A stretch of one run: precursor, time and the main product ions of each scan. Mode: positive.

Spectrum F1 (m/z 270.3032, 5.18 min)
strong (>30%): 270.3020
medium (5-30%): 102.1014 145.0790 173.1147 186.2043 215.1695
weak (<5%): 107.0599 119.0643 134.0834 143.0668 161.1118 188.2144 226.2312 268.1346

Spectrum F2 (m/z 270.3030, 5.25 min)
strong (>30%): 186.2030 270.3040
medium (5-30%): 121.0748 131.0634 147.0973 159.0993 172.1030 213.1470
weak (<5%): 109.0770 132.9053 151.0928 173.1141 207.1951 241.1076

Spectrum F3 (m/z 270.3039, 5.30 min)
strong (>30%): 186.2026 270.3026
medium (5-30%): 82.0423 95.0577 119.0608 121.0753 133.0769 135.0985 142.0578 145.0794 157.0837 160.9014 173.1151 213.1425

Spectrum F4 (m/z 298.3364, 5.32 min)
strong (>30%): 186.2038 298.3355
medium (5-30%): 102.0998 105.0442 119.0624 131.0634 143.0642 173.1112 183.0989 254.2698
weak (<5%): 93.0425 147.0986 157.0793 161.0745

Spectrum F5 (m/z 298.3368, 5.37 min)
strong (>30%): 186.2040 298.3359
medium (5-30%): 93.0425 102.1009 105.0432 107.0595 119.0594 145.0808 157.0796 187.2062 254.2715 296.2804
weak (<5%): 135.0606 137.0728

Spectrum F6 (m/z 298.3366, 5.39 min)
strong (>30%): 186.2036 298.3367
medium (5-30%): 95.0582 107.0595 143.0665 158.9076 187.2082 254.2724 296.2813
weak (<5%): 93.0430 142.0573 184.1857 185.1127 253.1828

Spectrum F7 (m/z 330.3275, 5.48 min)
strong (>30%): 330.3278
medium (5-30%): 102.0647 107.0617 312.3162
weak (<5%): 88.0477 89.0520 105.0438 106.0615 133.0773 145.0786 146.0804 197.1134 227.1294 313.3218

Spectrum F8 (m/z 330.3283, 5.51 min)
strong (>30%): 330.3271
medium (5-30%): 88.0460 107.0625 145.0795 147.0970 150.0780 159.1001 161.1124 185.0781 190.0769 207.0995 232.9134 275.0823 312.3208

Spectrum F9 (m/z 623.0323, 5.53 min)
strong (>30%): 477.9856 540.0042 623.0319
medium (5-30%): 331.9449 351.9536 393.9637 413.9713 415.9659 455.9838 475.9893 541.0064 558.0159
weak (<5%): 289.9326 457.9808

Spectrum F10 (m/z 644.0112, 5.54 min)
strong (>30%): 264.2555 280.2526 502.4954 503.4962 520.5040
medium (5-30%): 262.2430 325.2046 327.2202 500.4800 518.4965 519.4937 521.5080 601.2856 644.0115

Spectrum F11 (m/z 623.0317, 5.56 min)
strong (>30%): 477.9854 540.0041 623.0319
medium (5-30%): 331.9443 351.9514 393.9643 413.9702 415.9659 455.9827 475.9900 541.0048 558.0146
weak (<5%): 289.9325 457.9809

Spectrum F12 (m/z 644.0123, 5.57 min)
strong (>30%): 264.2569 280.2521 325.2030 502.4956 503.4998 520.5038 521.5078
medium (5-30%): 265.2574 281.2585 341.1981 500.4801 518.4916 601.2875 644.0118

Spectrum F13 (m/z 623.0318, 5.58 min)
strong (>30%): 477.9857 540.0052 623.0317
medium (5-30%): 289.9328 331.9452 351.9514 393.9647 413.9714 415.9671 455.9832 457.9796 475.9913 541.0062 558.0153

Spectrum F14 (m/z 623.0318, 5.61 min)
strong (>30%): 477.9861 540.0049 558.0156 623.0323
medium (5-30%): 289.9314 331.9450 351.9512 393.9637 413.9716 415.9663 455.9839 457.9789 475.9898 541.0067

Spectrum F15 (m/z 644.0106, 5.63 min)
strong (>30%): 264.2552 502.4985 520.5074 521.5090
medium (5-30%): 256.2476 265.2603 280.2532 325.2038 327.2191 500.4847 503.5008 518.4899 601.2887 644.0143

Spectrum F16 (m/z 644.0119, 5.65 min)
strong (>30%): 264.2556 502.4947 520.5061
medium (5-30%): 262.2386 280.2498 325.2060 327.2193 500.4764 503.4933 518.4871 519.4904 521.5078 601.2934 644.0126

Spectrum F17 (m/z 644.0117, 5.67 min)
strong (>30%): 264.2556 280.2523 502.4965 503.5010 520.5076 601.2877
medium (5-30%): 262.2429 281.2539 325.2044 327.2155 500.4768 518.4885 521.5075 644.0113

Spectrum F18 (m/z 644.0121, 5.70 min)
strong (>30%): 264.2561 280.2510 502.4973 503.4989 520.5085 521.5095 601.2878
medium (5-30%): 262.2394 265.2563 327.2219 500.4767 501.4856 518.4894 602.2887

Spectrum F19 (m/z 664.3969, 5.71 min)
strong (>30%): 104.0810 184.0554 258.0956 664.3965
medium (5-30%): 105.0875 240.0838 259.1006 260.0154 278.9272 320.0561 451.2523 542.4925 622.0283 646.3796

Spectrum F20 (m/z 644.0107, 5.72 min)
strong (>30%): 264.2556 502.4946 503.4985 520.5063 601.2872
medium (5-30%): 194.9863 256.9479 274.9582 280.2547 429.2686 500.4810 518.4960 521.5114 602.2896

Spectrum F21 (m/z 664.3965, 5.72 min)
strong (>30%): 104.0812 184.0548 258.0979 664.3971
medium (5-30%): 124.9772 198.9574 240.0845 259.1010 278.9283 320.0541 451.2511 543.3013 622.0332 646.3837

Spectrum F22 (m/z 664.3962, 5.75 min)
strong (>30%): 104.0811 184.0556 198.9570 258.0974 664.3946
medium (5-30%): 105.0836 240.0851 278.9281 320.0563 321.9739 451.2509 543.3012 623.2662 646.3900

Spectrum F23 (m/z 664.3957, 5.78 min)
strong (>30%): 104.0807 184.0551 198.9578 258.0958 451.2519 664.3979
medium (5-30%): 147.9906 260.0122 278.9284 320.0554 338.0689 543.3011 623.2717 646.3868

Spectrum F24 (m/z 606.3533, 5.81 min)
strong (>30%): 182.0396
medium (5-30%): 108.9820 126.0087 154.9883 164.0257 262.0112 280.0217 570.3335 606.3522
weak (<5%): 98.9574 200.0497 301.1321 435.3369 588.3355

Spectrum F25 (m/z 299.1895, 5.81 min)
strong (>30%): 95.0603 105.0428 107.0578 119.0607 142.0556 143.0634 145.0788 159.0963 173.1126 183.0937 185.1146 186.2027 187.1275 197.1184

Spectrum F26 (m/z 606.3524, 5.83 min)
strong (>30%): 182.0397
medium (5-30%): 126.0088 136.9764 154.9901 164.0273 183.0426 262.0110 280.0232 570.3304 606.3535
weak (<5%): 107.9956 165.0107 301.1271 588.3391

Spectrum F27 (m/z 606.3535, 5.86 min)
strong (>30%): 182.0397
medium (5-30%): 108.9801 126.0079 154.9913 164.0268 262.0119 280.0243 606.3554
weak (<5%): 165.0142 183.0417 184.0520 200.9368 244.0015 571.3358

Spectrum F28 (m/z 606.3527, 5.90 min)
strong (>30%): 126.0078 182.0396
medium (5-30%): 108.9777 154.9887 164.0264 183.0419 262.0115 280.0235 498.1995 527.2056 544.2094 603.2142 604.2300 606.3575

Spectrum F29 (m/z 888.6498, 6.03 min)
strong (>30%): 104.0808 482.3581 520.5082 888.6490
medium (5-30%): 184.0574 280.2473 350.0316 368.0429 483.3648 502.4915 510.3897 519.4985 521.5053 701.6237

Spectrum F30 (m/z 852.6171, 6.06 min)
strong (>30%): 667.6047 668.6128
medium (5-30%): 93.0438 113.1084 141.1434 184.0545 197.2122 249.1011 335.1765 383.1971 428.3050 669.6121 726.9393 850.6211

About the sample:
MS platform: maXis
Run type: blank
Method: C18 reverse phase, ESI positive, maXis
Title: Sarcophyton coral samples from Palau
Keywords: coral
Repository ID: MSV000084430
